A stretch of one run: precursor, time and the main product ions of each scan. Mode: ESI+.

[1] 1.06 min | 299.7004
298.099: 0.05 / 244.165: 0.11 / 147.113: 0.05 / 145.033: 0.04 / 137.064: 0.05 / 136.062: 1.00 / 119.034: 0.04 / 86.096: 0.30 / 84.081: 0.04

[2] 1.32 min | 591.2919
591.294: 1.00 / 474.248: 0.08 / 333.146: 0.10 / 332.146: 0.51 / 251.149: 0.11 / 223.155: 0.23 / 185.091: 0.07 / 178.133: 0.16 / 129.102: 0.07 / 110.071: 0.26

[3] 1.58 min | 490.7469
361.691: 0.07 / 361.188: 0.37 / 360.688: 1.00 / 129.101: 0.09 / 116.070: 0.13 / 110.071: 0.11

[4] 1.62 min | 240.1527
236.130: 0.06 / 235.122: 0.22 / 212.155: 0.05 / 183.142: 0.07 / 157.078: 0.06 / 156.076: 0.71 / 110.070: 0.31 / 93.042: 0.05 / 86.096: 1.00

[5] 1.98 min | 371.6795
320.173: 0.14 / 292.175: 0.12 / 233.126: 0.06 / 195.121: 0.09 / 185.129: 0.38 / 136.075: 1.00 / 129.105: 0.09 / 119.050: 0.09 / 86.095: 0.11 / 76.039: 0.07

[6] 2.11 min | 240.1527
235.122: 0.17 / 234.124: 0.18 / 223.157: 0.13 / 190.134: 0.11 / 178.134: 0.13 / 166.060: 0.42 / 116.065: 0.13 / 111.075: 0.09 / 110.071: 1.00 / 86.096: 0.95

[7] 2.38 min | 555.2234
553.313: 0.30 / 283.133: 0.11 / 246.107: 0.11 / 245.104: 1.00 / 244.120: 0.49 / 211.136: 0.06 / 183.142: 0.05 / 147.070: 0.06 / 136.070: 0.16 / 120.076: 0.15

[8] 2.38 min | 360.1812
360.182: 0.29 / 230.150: 0.09 / 229.146: 1.00 / 229.092: 0.11 / 201.097: 0.10 / 104.048: 0.19 / 86.093: 0.05

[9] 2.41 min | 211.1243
211.124: 1.00 / 194.102: 0.02 / 183.132: 0.12 / 155.140: 0.04 / 155.063: 0.02 / 154.058: 0.11 / 138.113: 0.05 / 114.081: 0.03 / 98.051: 0.04 / 86.088: 0.11

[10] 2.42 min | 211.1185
211.118: 1.00 / 183.127: 0.10 / 155.134: 0.03 / 155.064: 0.01 / 154.055: 0.13 / 153.047: 0.01 / 138.110: 0.04 / 114.077: 0.03 / 98.048: 0.08 / 86.085: 0.12

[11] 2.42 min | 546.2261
377.144: 0.18 / 376.141: 1.00 / 286.142: 0.70 / 268.133: 0.17 / 261.092: 0.78 / 233.100: 0.55 / 215.112: 0.38 / 183.127: 0.19 / 136.059: 0.66 / 116.056: 0.26

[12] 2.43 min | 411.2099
411.209: 0.21 / 298.140: 0.53 / 216.115: 0.11 / 215.113: 1.00 / 197.105: 0.33 / 195.089: 0.25 / 169.114: 0.20 / 167.098: 0.10 / 153.084: 0.28 / 139.106: 0.19

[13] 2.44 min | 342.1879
342.187: 0.18 / 230.124: 0.08 / 229.120: 1.00 / 211.113: 0.10 / 183.122: 0.07 / 86.083: 0.12

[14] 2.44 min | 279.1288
279.127: 0.06 / 166.061: 0.10 / 121.065: 0.06 / 120.062: 1.00 / 86.083: 0.73

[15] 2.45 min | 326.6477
310.158: 0.15 / 244.086: 1.00 / 227.062: 0.16 / 213.122: 0.18 / 197.094: 0.16 / 185.132: 0.39 / 169.104: 0.23 / 147.050: 0.24 / 130.026: 0.17 / 86.081: 0.36

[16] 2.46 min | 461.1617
251.106: 0.08 / 233.054: 0.04 / 230.117: 0.11 / 229.114: 1.00 / 205.064: 0.15 / 157.069: 0.13 / 110.052: 0.06

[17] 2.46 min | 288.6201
252.101: 0.06 / 251.099: 0.52 / 224.112: 0.04 / 223.110: 0.45 / 178.097: 0.22 / 138.038: 0.04 / 116.046: 0.80 / 111.051: 0.04 / 110.048: 1.00 / 86.078: 0.27

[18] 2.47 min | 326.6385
310.149: 0.14 / 244.079: 1.00 / 227.056: 0.14 / 213.117: 0.17 / 197.088: 0.16 / 185.127: 0.42 / 169.098: 0.26 / 147.046: 0.21 / 130.023: 0.14 / 86.079: 0.34

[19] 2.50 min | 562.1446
360.102: 0.15 / 316.051: 0.09 / 230.098: 0.11 / 229.095: 1.00 / 203.050: 0.08 / 185.044: 0.10 / 175.062: 0.07 / 130.052: 0.09 / 104.025: 0.12

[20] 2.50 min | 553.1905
553.191: 1.00 / 440.135: 0.23 / 343.108: 0.11 / 325.103: 0.22 / 309.065: 0.13 / 230.055: 0.08 / 229.095: 0.39 / 212.047: 0.15 / 211.089: 0.09 / 167.037: 0.09

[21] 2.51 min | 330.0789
268.089: 0.49 / 245.044: 1.00 / 217.071: 0.62 / 171.063: 0.27 / 169.048: 0.20 / 148.018: 0.24 / 143.076: 0.24 / 141.061: 0.17 / 130.013: 0.18 / 120.046: 0.39

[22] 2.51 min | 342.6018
243.063: 0.71 / 230.047: 0.35 / 229.089: 1.00 / 215.076: 0.31 / 214.069: 0.47 / 213.026: 0.38 / 169.061: 0.30 / 156.050: 0.22 / 142.057: 0.33 / 86.071: 0.70

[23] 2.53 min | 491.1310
344.073: 0.09 / 263.057: 0.07 / 245.052: 0.08 / 235.071: 0.11 / 230.086: 0.12 / 229.083: 1.00 / 136.032: 0.32 / 120.042: 0.09 / 86.069: 0.06

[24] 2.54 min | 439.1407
439.141: 0.23 / 327.097: 0.12 / 326.095: 1.00 / 230.078: 0.09 / 229.076: 0.75 / 211.072: 0.56 / 183.086: 0.37 / 126.012: 0.07 / 98.027: 0.12 / 86.066: 0.23

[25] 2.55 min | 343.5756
311.068: 0.08 / 230.073: 0.10 / 229.070: 1.00 / 214.050: 0.29 / 186.066: 0.10 / 169.045: 0.13 / 156.037: 0.15 / 142.045: 0.38 / 120.036: 0.10 / 112.045: 0.10

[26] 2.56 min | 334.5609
229.070: 0.68 / 212.024: 0.61 / 201.048: 1.00 / 184.040: 0.16 / 167.020: 0.16 / 156.043: 0.19 / 143.064: 0.12 / 120.035: 0.10 / 116.027: 0.22 / 86.064: 0.54

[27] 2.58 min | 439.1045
439.105: 0.69 / 326.069: 0.35 / 325.092: 0.09 / 324.091: 0.54 / 229.057: 0.33 / 212.058: 0.12 / 211.054: 1.00 / 183.071: 0.58 / 116.021: 0.25 / 86.059: 0.41

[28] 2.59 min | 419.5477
399.033: 0.13 / 365.063: 0.26 / 337.080: 0.33 / 245.024: 0.11 / 231.018: 0.11 / 230.016: 1.00 / 217.041: 0.18 / 212.996: 0.13 / 183.071: 0.12 / 155.016: 0.23

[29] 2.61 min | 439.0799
439.080: 0.74 / 342.071: 0.11 / 326.049: 0.48 / 324.072: 0.44 / 229.044: 0.40 / 213.056: 0.14 / 211.042: 1.00 / 183.061: 0.54 / 116.014: 0.25 / 86.054: 0.53

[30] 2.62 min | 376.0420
376.042: 0.25 / 245.011: 0.20 / 229.044: 1.00 / 217.028: 0.21 / 185.076: 0.13 / 169.052: 0.09 / 136.010: 0.10 / 120.022: 0.50 / 116.015: 0.07 / 86.055: 0.12

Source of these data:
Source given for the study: Homo sapiens
Acquired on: maXis
Extract: SPE, 100% methanol elution
Medium: tryptic soy broth
Strain: Streptococcus sobrinus W1703
Method: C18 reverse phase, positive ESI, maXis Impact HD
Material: culture supernatant
Setting: aerobic
Project: HMP cultures full set
Keywords: bacteria, cultures, gut
Accession: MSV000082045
